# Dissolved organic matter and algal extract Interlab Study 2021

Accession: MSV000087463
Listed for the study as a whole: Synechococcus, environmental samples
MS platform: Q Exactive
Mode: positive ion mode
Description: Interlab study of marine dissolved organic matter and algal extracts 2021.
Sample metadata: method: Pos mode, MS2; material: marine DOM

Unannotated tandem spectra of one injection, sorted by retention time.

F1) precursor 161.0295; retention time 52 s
133.0346 / 10000
161.0294 / 9067
151.0451 / 5430
84.9603 / 3782
113.9640 / 2817
137.9982 / 2810
103.0244 / 2098
131.9743 / 2098
120.9810 / 2036
119.9879 / 1921
102.9706 / 1700
121.0347 / 1312
134.0358 / 1102
90.9483 / 1005
138.0341 / 980
137.9872 / 669
72.9378 / 602
105.0036 / 602
152.0464 / 590
137.9709 / 564
131.0190 / 530
108.9586 / 528
143.9967 / 404

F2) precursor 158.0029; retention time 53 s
125.0030 / 10000
97.0084 / 3916
106.9926 / 2930
136.0014 / 912
117.9910 / 710
78.9979 / 493

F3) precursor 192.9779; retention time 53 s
128.0197 / 10000
192.9776 / 3376
146.0302 / 2683
129.0208 / 2120
100.0251 / 1627
130.0170 / 1251
105.0040 / 1096
118.0355 / 795
147.0313 / 685
110.0091 / 543
86.9934 / 430

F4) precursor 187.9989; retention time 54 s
182.9935 / 10000
164.9824 / 9922
146.0301 / 1396
165.9832 / 1143
183.9942 / 889
163.9953 / 447
164.0405 / 422
187.9976 / 402

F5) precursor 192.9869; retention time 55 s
128.0197 / 10000
146.0301 / 2825
129.0207 / 2207
100.0250 / 1543
130.0170 / 1331
105.0039 / 1003
118.0355 / 722
110.0091 / 647
147.0312 / 622
86.9933 / 550

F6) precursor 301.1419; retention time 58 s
164.9209 / 10000
301.1417 / 1200
232.9085 / 1172

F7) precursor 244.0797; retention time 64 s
186.1003 / 10000
230.0901 / 7554
244.0796 / 4507
209.0924 / 2015
199.1080 / 913
137.0712 / 817
197.0925 / 712
184.0844 / 688
151.0870 / 624
227.1024 / 573
226.0688 / 572
197.9917 / 473
150.0791 / 468

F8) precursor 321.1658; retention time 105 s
321.1694 / 10000
194.0812 / 4414
193.0975 / 3584
235.1077 / 3577
303.1565 / 3318
253.1181 / 3279
134.0604 / 3269
60.0453 / 2524
271.1289 / 2474
289.1395 / 2435
74.0609 / 2261
85.0292 / 2258
168.0658 / 2162
152.0707 / 2095
110.0605 / 2072
84.0452 / 2054
135.0443 / 2051
86.0607 / 2039
146.0812 / 2036
128.0706 / 1978
126.0553 / 1875
290.1239 / 1820
138.0550 / 1749
83.0500 / 1741
98.0605 / 1709
212.0906 / 1685
111.0446 / 1638
304.1371 / 1445

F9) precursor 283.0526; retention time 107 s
111.0445 / 10000
283.0526 / 2930
251.0261 / 965
83.0499 / 675
195.0000 / 541
68.0266 / 508
112.0478 / 465

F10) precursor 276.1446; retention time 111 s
276.1421 / 10000
228.0867 / 6270
138.0551 / 4756
60.0454 / 4690
84.0452 / 4612
110.0606 / 4368
258.1331 / 3877
95.0497 / 3794
126.0551 / 3535
83.0500 / 3474
111.0445 / 3474
168.0656 / 3303
159.1131 / 3257
128.0708 / 3203
184.0969 / 3005
152.0708 / 2966
98.0608 / 2800
102.0556 / 2722
258.0963 / 2664
58.0661 / 2568
124.0759 / 2568
85.0293 / 2522
140.0712 / 2435
155.0700 / 2323
72.0816 / 2312
86.0609 / 2211
84.0815 / 2174
74.0609 / 2155

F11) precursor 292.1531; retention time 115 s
292.1548 / 10000
285.1440 / 1351
74.0610 / 1113
60.0453 / 1057
116.0711 / 1039
87.0447 / 996
84.0452 / 966
255.0978 / 859
111.0446 / 856
274.1260 / 849
85.0291 / 783
70.0662 / 747
130.0869 / 740
126.0551 / 735
88.0766 / 686
99.0447 / 626
275.1028 / 625
197.0930 / 582
98.0604 / 580
144.0655 / 557
83.0500 / 551
241.0825 / 550
185.0918 / 544
275.1364 / 540
146.0812 / 539
242.1028 / 537
71.0500 / 515
102.0557 / 510

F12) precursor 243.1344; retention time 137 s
243.1307 / 10000
86.0971 / 2197
84.0451 / 1794
197.1288 / 1498
211.0717 / 1214
201.1235 / 1212
98.0607 / 947
70.0661 / 884
132.1024 / 876
84.0816 / 867
184.0972 / 822
206.0855 / 802
116.0709 / 794
83.0502 / 743
164.0705 / 696
140.0709 / 684
72.0817 / 675
82.0660 / 648
83.0611 / 614
236.0956 / 591
152.0705 / 591
141.0661 / 588
74.0610 / 582
110.0606 / 572
225.1253 / 568
128.0711 / 563
126.0554 / 548
111.0444 / 530

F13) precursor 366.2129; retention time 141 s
366.2079 / 10000
138.0551 / 4341
174.1127 / 4250
188.1285 / 4099
126.0552 / 3748
83.0500 / 3567
85.0293 / 2751
113.0604 / 2751
111.0446 / 2487
98.0608 / 2448
88.0764 / 2428
349.1049 / 2386
84.0452 / 2279
126.0914 / 2166
168.0654 / 2135
349.1425 / 2102
99.0448 / 1954
348.1132 / 1921
142.0867 / 1908
129.0550 / 1890
321.1082 / 1880
112.0763 / 1869
102.0919 / 1868
124.0761 / 1790
101.0602 / 1760
100.0764 / 1721
70.0659 / 1705
75.0448 / 1704

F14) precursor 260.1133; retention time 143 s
260.1116 / 10000
214.1075 / 3530
152.0708 / 2283
182.0813 / 1421
172.0429 / 1349
154.0861 / 1292
224.0920 / 1234
86.0972 / 963
160.0969 / 893
200.0918 / 867
186.0762 / 655
212.0921 / 615
122.0600 / 586
242.1027 / 520
136.0758 / 494
164.0708 / 456
210.0759 / 438
94.0659 / 438
100.0763 / 404
130.0865 / 387
125.0608 / 362
84.0815 / 355
139.0756 / 345
168.0659 / 342
214.0703 / 328
125.0710 / 323
150.0555 / 304
126.0547 / 302

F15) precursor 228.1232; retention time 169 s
116.0710 / 10000
168.1020 / 7729
86.0971 / 6343
228.1196 / 6211
122.0967 / 3918
70.0660 / 3491
126.0551 / 1841
80.0503 / 1562
88.0400 / 1486
150.0914 / 1401
169.1037 / 1255
128.0708 / 1232
95.0861 / 1058
72.0817 / 1025
112.1125 / 939
210.1472 / 912
210.1111 / 867
182.1171 / 841
111.0445 / 820
110.0605 / 815
84.0452 / 682
123.0807 / 624
81.0707 / 540
83.0499 / 447
124.0761 / 436
130.0862 / 421
152.0706 / 413
82.0659 / 413

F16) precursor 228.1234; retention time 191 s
122.0968 / 10000
182.1178 / 7456
228.1205 / 5620
95.0862 / 1670
150.0915 / 1041
80.0503 / 851
210.0765 / 766
154.0865 / 759
168.1022 / 735
123.0808 / 684
196.0966 / 554
74.0253 / 529
130.0864 / 519
123.1001 / 517
70.0668 / 468
183.1193 / 466

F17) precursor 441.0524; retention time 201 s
441.0521 / 10000
283.1288 / 4590
285.1446 / 2690
313.1398 / 729
284.1321 / 606
223.1085 / 501
299.1247 / 446
211.0719 / 420
286.1478 / 386
227.1018 / 375
226.0714 / 353
258.0973 / 348
314.1452 / 326
297.1441 / 320
237.0877 / 289
253.1190 / 264
271.0934 / 238
241.1189 / 237
168.0656 / 235
265.1194 / 234
239.1027 / 231
251.1031 / 222
423.1386 / 217
196.0968 / 216
180.0657 / 200
268.1052 / 194

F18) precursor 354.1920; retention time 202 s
354.1906 / 10000
336.1095 / 1458
337.1387 / 1321
337.1025 / 833
335.1230 / 796
325.1874 / 680
336.1465 / 679
290.1009 / 672
336.1794 / 626
124.0760 / 609
138.0915 / 580
246.1132 / 527
319.1276 / 514
248.0925 / 500
190.0866 / 500
70.0660 / 497
102.0556 / 486
309.1446 / 471
335.1620 / 470
152.0706 / 467
164.0705 / 462
110.0605 / 461
309.1031 / 453
234.1135 / 450
83.0499 / 443
276.1225 / 434
182.0810 / 428
293.1530 / 428

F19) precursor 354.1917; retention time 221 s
354.1912 / 10000
336.1055 / 1359
336.1446 / 1165
337.1384 / 1071
336.1851 / 753
309.1449 / 740
276.1224 / 628
335.1219 / 572
248.0931 / 569
136.0760 / 559
318.0978 / 545
308.1148 / 545
335.1606 / 542
290.1043 / 536
277.1182 / 526
124.0763 / 522
323.1251 / 521
110.0606 / 517
292.1193 / 513
337.0992 / 511
246.1128 / 509
152.0706 / 508
291.1334 / 508
98.0606 / 499
322.1299 / 498
337.1779 / 492
232.0973 / 482
202.0867 / 452

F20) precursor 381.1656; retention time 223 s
381.1681 / 10000
364.1385 / 2556
363.1569 / 2479
363.1169 / 2252
122.0100 / 1724
105.0708 / 1700
144.0664 / 1569
349.1426 / 1354
335.1213 / 1296
119.0864 / 1254
321.1458 / 1098
95.0503 / 1089
84.0454 / 1055
191.0500 / 1046
120.0810 / 993
318.1360 / 980
317.1076 / 923
336.1471 / 908
246.1869 / 880
349.1026 / 876
152.0707 / 864
145.1018 / 863
290.1058 / 836
83.0500 / 830
215.1076 / 815
345.1043 / 788
276.0897 / 784
109.1019 / 779

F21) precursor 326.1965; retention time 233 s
326.1952 / 10000
308.1140 / 2037
251.1394 / 1841
308.1503 / 1504
203.1063 / 1349
307.1287 / 1221
280.1179 / 1186
262.1071 / 1160
266.1639 / 1137
308.1858 / 1110
248.0902 / 1059
175.1122 / 1038
310.1559 / 915
191.1057 / 833
280.1491 / 833
309.1462 / 770
266.1387 / 746
119.0859 / 742
293.1139 / 739
173.0962 / 738
124.0758 / 711
177.0909 / 685
136.0759 / 641
290.1027 / 625
164.0709 / 624
89.0604 / 624
105.0704 / 615
248.1291 / 609

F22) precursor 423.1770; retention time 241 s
423.1764 / 10000
405.1700 / 2847
405.1169 / 2800
136.0759 / 2449
406.1528 / 2429
391.1532 / 1697
345.1433 / 1648
120.0811 / 1591
86.0972 / 1428
359.1126 / 1403
387.1082 / 1354
70.0661 / 1300
124.0761 / 1289
391.1110 / 1281
102.0555 / 1278
164.0708 / 1184
111.0445 / 1149
109.0654 / 1133
377.1295 / 1127
159.0807 / 1108
95.0498 / 1107
378.1601 / 1087
225.0918 / 1038
406.1120 / 1033
388.1425 / 1002
152.0707 / 995
126.0553 / 994
331.1247 / 976

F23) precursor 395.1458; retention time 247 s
395.1418 / 10000
377.1285 / 9148
349.1369 / 6807
377.1762 / 6334
363.1178 / 5623
378.1115 / 5520
378.1605 / 5192
317.1088 / 4569
331.1234 / 4319
335.1215 / 3799
86.0972 / 3591
289.1141 / 3434
138.0551 / 3406
136.0760 / 3352
227.1069 / 3322
137.0598 / 3272
201.0906 / 3256
359.1177 / 3251
124.0760 / 3043
83.0499 / 3017
120.0812 / 2884
304.1187 / 2828
199.0761 / 2746
332.1513 / 2743
363.1591 / 2734
213.0903 / 2729
271.0970 / 2711
185.0961 / 2701

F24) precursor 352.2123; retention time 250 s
352.2131 / 10000
334.1307 / 1213
321.1458 / 1000
335.1602 / 949
335.1247 / 904
150.0550 / 830
320.1106 / 691
321.1085 / 659
319.1299 / 654
302.1006 / 649
274.1090 / 569
303.1348 / 505
293.1137 / 495
307.1266 / 492
333.1453 / 472
334.1659 / 469
288.1254 / 455
122.0606 / 454
275.1387 / 439
124.0762 / 435
292.1203 / 428
182.0820 / 428
173.0973 / 378
275.1017 / 375
316.1206 / 369
289.1114 / 362
291.1341 / 359
199.1121 / 356

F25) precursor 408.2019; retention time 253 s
408.2005 / 10000
391.1462 / 2246
390.1586 / 1882
250.0838 / 1766
114.1029 / 1720
86.0972 / 1674
72.0816 / 1569
120.0811 / 1283
376.1454 / 1157
349.1380 / 1078
363.1528 / 1071
377.1325 / 1037
331.1275 / 981
359.1220 / 907
69.0343 / 894
215.1067 / 864
112.0763 / 839
83.0499 / 828
344.1513 / 817
372.1097 / 804
95.0499 / 777
138.0549 / 768
348.1476 / 766
175.0748 / 740
345.1395 / 739
389.1731 / 738
151.0755 / 721
123.0805 / 721

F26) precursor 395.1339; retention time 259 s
377.1282 / 10000
377.1761 / 6742
378.1193 / 5770
363.1188 / 5528
363.1547 / 5378
331.1212 / 5373
349.1338 / 5237
298.2015 / 5015
317.1083 / 4523
227.1068 / 4482
199.1122 / 4332
335.1205 / 4129
335.1606 / 4051
350.1245 / 4022
285.1140 / 3976
229.0867 / 3969
303.1275 / 3824
173.0964 / 3809
364.1424 / 3797
201.0916 / 3683
136.0761 / 3679
269.1190 / 3524
378.1594 / 3509
243.1017 / 3502
124.0759 / 3461
159.0806 / 3408
271.0967 / 3287
110.0608 / 3221

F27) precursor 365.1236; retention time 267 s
347.1616 / 10000
333.1448 / 7515
348.1443 / 6384
347.1194 / 6279
316.1168 / 5609
333.1073 / 5289
319.1213 / 5274
288.1213 / 4769
190.1226 / 4133
274.1075 / 4093
301.1457 / 4050
305.1480 / 3924
107.0861 / 3592
109.0655 / 3426
185.0966 / 3296
215.1069 / 3287
329.1411 / 3275
173.0963 / 3247
301.1111 / 3232
157.1011 / 3220
291.1300 / 3220
320.1151 / 3100
305.1096 / 2981
213.0910 / 2980
199.1116 / 2977
217.0859 / 2911
315.1343 / 2897
260.1301 / 2884

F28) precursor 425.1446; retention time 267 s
407.1364 / 10000
425.1488 / 9456
407.1801 / 7816
393.1261 / 7706
361.1336 / 6939
393.1674 / 6846
406.1529 / 6768
243.1021 / 6702
109.0654 / 6364
182.0812 / 6219
389.1274 / 5956
120.0811 / 5934
255.1012 / 5890
229.0856 / 5632
215.0704 / 5575
107.0861 / 5535
147.0805 / 5382
379.1441 / 5373
215.1067 / 5351
343.1197 / 5325
347.1598 / 5254
99.0448 / 5215
347.1188 / 5206
197.0957 / 5197
408.1283 / 5061
83.0499 / 5018
333.1414 / 4978
177.0912 / 4921

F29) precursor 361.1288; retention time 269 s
187.1082 / 10000
86.0972 / 9317
343.1285 / 7433
315.1261 / 7234
343.1638 / 6648
146.1178 / 6436
169.0977 / 6387
215.1032 / 5370
301.1173 / 5216
197.0938 / 5045
116.0710 / 5041
227.1070 / 4780
255.1022 / 4772
98.0605 / 4447
211.1121 / 3985
105.0704 / 3981
95.0498 / 3942
344.1523 / 3804
269.1189 / 3745
93.0705 / 3682
155.0829 / 3576
199.1122 / 3552
241.1224 / 3438
84.0451 / 3301
107.0860 / 3200
123.0806 / 3155
110.0607 / 3104
109.0655 / 2901

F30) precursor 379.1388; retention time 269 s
361.1378 / 10000
347.1233 / 9521
361.1828 / 7418
86.0972 / 5826
347.1615 / 5275
362.1620 / 5089
333.1400 / 5039
362.1245 / 5007
319.1281 / 4682
185.0962 / 4582
157.1018 / 4474
360.1481 / 4431
95.0499 / 4428
273.1149 / 4317
119.0860 / 4224
245.1181 / 4213
334.1305 / 4185
255.1028 / 4181
83.0501 / 4145
315.1252 / 4120
241.0859 / 4095
120.0813 / 4056
301.1120 / 3913
173.0963 / 3763
70.0660 / 3723
229.0865 / 3666
187.0753 / 3603
246.1137 / 3596

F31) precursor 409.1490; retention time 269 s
391.1455 / 10000
377.1333 / 7420
392.1290 / 5525
345.1393 / 4869
331.1232 / 4594
349.1379 / 4569
390.1572 / 4229
363.1516 / 4192
86.0971 / 4130
317.1058 / 4067
346.1285 / 3860
332.1154 / 3835
109.0653 / 3755
215.1058 / 3689
83.0498 / 3607
257.1186 / 3566
359.1222 / 3519
227.1072 / 3441
231.1021 / 3415
373.1309 / 3390
120.0814 / 3353
285.1140 / 3343
281.1172 / 3296
136.0758 / 3281
173.0965 / 3208
69.0345 / 2961
335.1229 / 2884
185.0967 / 2842

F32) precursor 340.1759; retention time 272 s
340.1738 / 10000
280.1549 / 6450
88.0400 / 3491
80.0503 / 2257
114.0917 / 1721
322.2487 / 1633
209.1648 / 1549
95.0862 / 1471
262.1438 / 1343
202.1225 / 1340
166.0863 / 1332
208.1186 / 1312
96.0813 / 1247
294.1705 / 1183
140.0708 / 1144
227.1750 / 993
161.0963 / 966
220.1326 / 963
203.1071 / 866
281.1573 / 814
175.1120 / 803
322.1297 / 761
248.1279 / 640
322.1671 / 609
230.1173 / 600
102.0556 / 594
173.0963 / 584
113.1081 / 570

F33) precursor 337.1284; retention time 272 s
305.1499 / 10000
318.2056 / 9132
319.1240 / 8976
320.1136 / 8525
150.0775 / 7847
305.1128 / 7842
292.1191 / 6131
277.1176 / 5228
88.0400 / 4609
273.1143 / 4579
319.2104 / 4556
195.1133 / 4506
278.1036 / 4491
320.1501 / 4446
291.1284 / 4405
157.1013 / 4343
159.1171 / 4167
124.0760 / 4119
189.0911 / 4084
109.0652 / 4044
232.0973 / 3929
161.0961 / 3866
93.0704 / 3843
288.0881 / 3843
245.1270 / 3630
292.1550 / 3628
171.0809 / 3575
319.1634 / 3497

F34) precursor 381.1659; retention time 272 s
381.1644 / 10000
363.1551 / 6874
349.1404 / 6378
364.1413 / 3498
335.1134 / 3322
289.1112 / 2833
215.1072 / 2711
189.0914 / 2596
163.0752 / 2498
119.0859 / 2489
331.1267 / 2432
304.1190 / 2358
321.1429 / 2306
350.1252 / 2271
275.0933 / 2262
336.1441 / 2231
345.1341 / 2219
362.1243 / 2167
332.1134 / 2129
363.1125 / 2110
173.0963 / 2086
153.0549 / 2050
317.1393 / 2035
349.1003 / 2030
69.0344 / 2022
161.0957 / 2016
317.1048 / 2011
271.0967 / 2004

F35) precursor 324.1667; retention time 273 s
324.1686 / 10000
306.1350 / 676
306.0984 / 610
307.1273 / 472
250.1296 / 406
173.0964 / 395
120.0811 / 389
246.1124 / 383
293.1140 / 380
124.0756 / 356
292.1451 / 327
264.1246 / 326
59.0502 / 309
208.0296 / 295
278.1404 / 276
163.0759 / 260
204.1035 / 260
145.1018 / 258
292.1180 / 256
219.1027 / 255
215.1078 / 253
159.0815 / 252
147.0811 / 251
279.1329 / 249
291.1349 / 245
133.1020 / 244
232.0991 / 239
217.1233 / 231

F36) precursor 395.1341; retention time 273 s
120.0813 / 10000
377.1254 / 9783
377.1747 / 8699
363.1570 / 6978
303.1279 / 6911
378.1577 / 6888
215.1068 / 6631
349.1326 / 6621
201.0919 / 6545
225.0917 / 6540
376.1406 / 6468
243.1026 / 6332
363.1183 / 6224
331.1208 / 6129
257.1176 / 5587
217.1231 / 5524
378.1188 / 5479
109.0657 / 5438
136.0764 / 5429
285.1139 / 5411
173.0965 / 5393
335.1209 / 5388
271.0994 / 5352
289.1108 / 5330
244.0989 / 5140
72.0818 / 4896
313.1099 / 4896
345.1038 / 4892

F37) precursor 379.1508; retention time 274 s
379.1478 / 10000
347.1232 / 3954
361.1341 / 3828
362.1232 / 2815
319.1258 / 2348
269.1183 / 2161
334.1294 / 2100
347.1604 / 2021
361.1741 / 1960
333.1390 / 1904
315.1256 / 1737
362.1617 / 1691
301.1107 / 1659
343.1194 / 1599
213.0912 / 1581
211.1114 / 1535
101.0600 / 1474
173.0962 / 1470
287.1288 / 1444
320.1136 / 1401
171.0802 / 1398
201.0911 / 1398
255.1021 / 1398
329.1093 / 1381
120.0813 / 1363
153.0547 / 1322
97.0654 / 1298
227.1066 / 1257

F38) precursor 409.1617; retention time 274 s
391.1436 / 10000
377.1297 / 7416
392.1289 / 6431
363.1485 / 5750
317.1095 / 5219
331.1251 / 5043
86.0970 / 4966
136.0758 / 4829
124.0760 / 4576
377.1707 / 4370
135.0807 / 4195
373.1330 / 4137
215.1065 / 4132
345.1352 / 4124
152.0710 / 4111
83.0499 / 4040
390.1566 / 4036
119.0859 / 3944
271.0983 / 3922
243.1019 / 3867
374.1231 / 3860
257.1175 / 3841
285.1134 / 3805
241.1225 / 3753
364.1400 / 3736
231.1012 / 3685
227.1080 / 3661
332.1140 / 3648

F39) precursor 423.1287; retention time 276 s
391.1540 / 10000
405.1681 / 9542
406.1498 / 8284
345.1437 / 5579
359.1187 / 5411
405.1234 / 5370
144.0662 / 4592
227.1074 / 4580
387.1520 / 4574
377.1265 / 4509
83.0501 / 4495
299.1301 / 4363
346.1302 / 4269
84.0454 / 4210
363.1548 / 4078
95.0503 / 4019
271.1324 / 4016
109.0659 / 3975
271.0976 / 3851
149.0602 / 3798
171.0818 / 3796
97.0657 / 3775
107.0866 / 3660
360.1476 / 3596
323.1305 / 3587
328.1192 / 3581
209.0978 / 3572
299.0945 / 3555

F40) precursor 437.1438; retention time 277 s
405.1220 / 10000
419.1322 / 10000
136.0757 / 7842
437.1482 / 7655
373.1295 / 7158
420.1672 / 7131
86.0971 / 6448
119.0857 / 5765
419.1862 / 5747
109.0652 / 5674
359.1177 / 5583
124.0760 / 5328
95.0498 / 5264
161.0963 / 5046
123.0808 / 4786
243.1010 / 4777
84.0449 / 4722
83.0497 / 4681
255.1019 / 4661
215.1061 / 4463
257.1187 / 4458
137.0598 / 4431
163.0753 / 4369
107.0859 / 4262
121.0649 / 4240
331.1196 / 4201
120.0809 / 4114
157.1011 / 4087

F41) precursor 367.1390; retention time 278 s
335.1241 / 10000
349.1364 / 9367
350.1188 / 5379
303.1252 / 5007
317.1131 / 4990
173.0963 / 4895
164.0702 / 4875
307.1264 / 4667
290.1028 / 4443
215.1073 / 4357
348.1466 / 4288
350.1602 / 4123
243.1019 / 4087
95.0498 / 3991
331.1183 / 3978
187.1117 / 3784
335.1610 / 3754
321.1413 / 3738
322.1299 / 3682
229.0864 / 3507
201.0911 / 3481
189.0912 / 3451
275.0960 / 3378
99.0447 / 3115
289.1125 / 3111
261.1143 / 3003
124.0758 / 2955
306.1349 / 2930

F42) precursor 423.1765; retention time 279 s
405.1664 / 10000
391.1506 / 6656
406.1446 / 6208
373.1423 / 4538
363.1523 / 4100
271.1321 / 3724
341.1387 / 3708
83.0499 / 3622
243.1018 / 3605
313.1109 / 3596
107.0861 / 3594
345.1427 / 3589
387.1483 / 3554
331.1219 / 3489
227.1070 / 3447
359.1158 / 3435
105.0705 / 3400
271.0966 / 3328
84.0451 / 3249
359.1512 / 3239
135.0808 / 3207
285.1148 / 3125
183.1171 / 3123
91.0549 / 3106
215.1064 / 3090
86.0972 / 3032
273.1136 / 3013
149.0594 / 2990

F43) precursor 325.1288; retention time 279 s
308.1134 / 10000
120.0812 / 8964
292.1427 / 8682
121.0843 / 8438
307.1243 / 7500
293.1164 / 6905
293.1423 / 6289
220.0970 / 5989
59.0501 / 5882
161.0964 / 5741
308.1499 / 5608
159.0805 / 5599
181.1049 / 5458
248.0924 / 5338
201.0912 / 5068
280.1189 / 5068
191.1065 / 4953
250.1313 / 4658
173.0966 / 4589
276.0869 / 4499
294.0971 / 4473
177.0917 / 4392
180.1022 / 4381
124.0761 / 4379
175.1124 / 4221
279.1240 / 4097
306.0976 / 4097
219.1018 / 4080

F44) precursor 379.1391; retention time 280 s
361.1330 / 10000
347.1226 / 9631
361.1810 / 6010
301.1149 / 5217
362.1628 / 4937
227.1077 / 4920
315.1253 / 4920
347.1601 / 4893
136.0755 / 4783
333.1369 / 4601
120.0811 / 4125
319.1255 / 4059
362.1240 / 4051
213.0909 / 3908
334.1290 / 3775
329.1123 / 3654
273.1161 / 3583
157.1014 / 3580
101.0603 / 3550
185.0963 / 3525
93.0705 / 3495
280.2272 / 3440
343.1193 / 3387
121.0648 / 3352
83.0499 / 3291
302.1041 / 3198
348.1091 / 3132
215.1076 / 3079

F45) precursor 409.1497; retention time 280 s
391.1430 / 10000
120.0811 / 8293
377.1298 / 6959
136.0759 / 5270
363.1524 / 5114
345.1382 / 4555
391.1859 / 4375
331.1238 / 4333
213.0907 / 4174
243.1020 / 4171
392.1345 / 4126
215.1074 / 4117
180.1023 / 4038
173.0963 / 3870
392.1752 / 3810
271.0984 / 3756
349.1371 / 3729
111.0446 / 3579
273.1139 / 3525
373.1302 / 3498
289.1100 / 3450
95.0499 / 3398
201.0915 / 3332
332.1145 / 3266
83.0500 / 3233
229.0863 / 3218
377.1717 / 3191
171.1172 / 3179

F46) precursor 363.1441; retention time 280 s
345.1410 / 10000
317.1441 / 6103
346.1280 / 5832
331.1275 / 5771
299.1298 / 5265
257.1165 / 5224
303.1300 / 4522
346.1664 / 4265
271.1340 / 4207
345.1786 / 4146
239.1069 / 4096
189.0912 / 3986
201.0913 / 3950
243.1030 / 3875
95.0499 / 3861
69.0343 / 3778
253.1225 / 3773
317.1031 / 3695
213.0910 / 3433
157.1015 / 3394
107.0860 / 3389
147.0808 / 3339
99.0447 / 3336
318.1349 / 3306
285.1147 / 3286
93.0705 / 3278
105.0705 / 3245
229.1227 / 3223

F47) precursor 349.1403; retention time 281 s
349.1369 / 10000
304.1899 / 4454
331.1241 / 4110
317.1127 / 3588
199.0421 / 3469
317.1501 / 2902
303.1259 / 2797
289.1159 / 2759
200.1432 / 2485
332.1156 / 2452
169.0861 / 2397
332.1474 / 2380
331.1619 / 2368
305.1927 / 2256
299.1020 / 2203
271.1028 / 2162
217.0520 / 2153
265.0621 / 2153
229.0848 / 2141
158.0814 / 2050
215.1069 / 1973
243.1016 / 1845
120.0813 / 1823
257.1183 / 1811
199.1121 / 1737
109.0654 / 1717
98.0607 / 1690
119.0860 / 1687

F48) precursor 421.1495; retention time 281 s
421.1555 / 10000
403.1421 / 7920
389.1287 / 5478
343.1219 / 4973
83.0498 / 4833
375.1478 / 4697
86.0973 / 4172
126.0554 / 4172
376.1396 / 4164
157.1015 / 4059
120.0812 / 3962
297.1129 / 3857
135.0807 / 3843
285.1118 / 3834
361.1366 / 3587
269.1183 / 3427
123.0807 / 3418
403.1906 / 3388
357.1367 / 3344
164.0705 / 3227
93.0707 / 3198
404.1291 / 3190
95.0499 / 3169
227.1061 / 3140
97.0651 / 3013
199.1122 / 3009
329.1416 / 2974
105.0703 / 2963

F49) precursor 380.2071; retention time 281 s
380.2055 / 10000
363.1547 / 1932
120.0813 / 1647
362.1587 / 1548
349.1399 / 1511
362.1249 / 1416
136.0762 / 1322
164.0702 / 1312
345.1356 / 1171
348.1461 / 1089
180.1019 / 1024
173.0941 / 945
245.1173 / 917
289.1104 / 862
95.0499 / 858
257.1175 / 810
175.0751 / 807
334.1298 / 807
124.0760 / 792
203.1071 / 790
275.0941 / 789
196.0968 / 760
317.1056 / 760
271.0985 / 759
213.0910 / 758
303.1293 / 754
159.0801 / 753
331.1277 / 740

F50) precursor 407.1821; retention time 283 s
407.1807 / 10000
389.1766 / 2993
389.1215 / 2482
120.0814 / 2213
390.1596 / 2021
375.1540 / 1891
347.1591 / 1835
283.1341 / 1394
86.0973 / 1349
241.1232 / 1348
343.1217 / 1300
72.0818 / 1278
329.1069 / 1263
347.1188 / 1251
109.0651 / 1248
209.0965 / 1248
361.1322 / 1205
211.1116 / 1187
197.0959 / 1177
362.1640 / 1141
255.1014 / 1135
83.0499 / 1080
70.0661 / 1066
227.1064 / 1042
257.1172 / 1036
239.1079 / 1032
153.0545 / 1030
362.1228 / 1002

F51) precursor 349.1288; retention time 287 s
331.1238 / 10000
317.1137 / 8551
331.1654 / 8137
303.1260 / 8057
332.1505 / 7420
317.1502 / 6456
304.1192 / 6017
280.1096 / 5613
215.1067 / 5366
332.1136 / 5336
289.1132 / 5076
157.1015 / 4950
185.0967 / 4793
285.1135 / 4624
173.0964 / 4543
271.1001 / 4513
203.1072 / 4467
215.1551 / 4389
199.1117 / 4336
257.1198 / 4286
330.1379 / 4286
83.0499 / 4276
120.0813 / 4117
159.0810 / 4114
95.0499 / 3975
131.0861 / 3902
145.1015 / 3725
187.0756 / 3700
